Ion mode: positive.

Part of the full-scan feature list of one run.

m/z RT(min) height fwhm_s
139.988 22.96 2.7e5 116
160.989 22.96 2.1e5 147
175.977 22.96 2.1e5 44
293.175 22.96 2.0e5 38
172.006 22.96 1.8e5 60
236.034 23.01 3.9e5 41
241.884 23.01 2.7e5 28
199.169 23.01 2.3e5 47
159.969 23.01 2.2e5 25
145.540 23.01 1.8e5 31
111.020 23.06 4.9e5 44
186.058 23.06 3.4e5 60
197.014 23.06 3.3e5 69
159.969 23.06 3.1e5 60
238.449 23.06 2.6e5 25
229.141 23.06 2.0e5 16
199.013 23.06 2.0e5 16
202.016 23.11 3.6e5 44
275.889 23.11 3.5e5 141
205.016 23.11 2.9e5 66
203.000 23.11 2.7e5 28
135.101 23.11 2.5e5 75
139.988 23.11 2.4e5 25
202.011 23.11 2.3e5 19
179.559 23.11 1.8e5 19
115.964 23.11 1.7e5 28
157.083 23.17 3.4e5 22
149.519 23.17 2.9e5 38
174.006 23.17 2.7e5 44
145.966 23.17 1.8e5 63
149.015 23.17 1.4e5 25
182.985 23.22 7.0e5 38
292.084 23.22 3.2e5 91
185.984 23.22 3.0e5 301
177.992 23.22 2.5e5 75
113.060 23.22 2.3e5 75
238.050 23.27 4.1e5 31
174.034 23.27 4.1e5 47
236.034 23.27 3.9e5 75
186.058 23.27 3.4e5 22
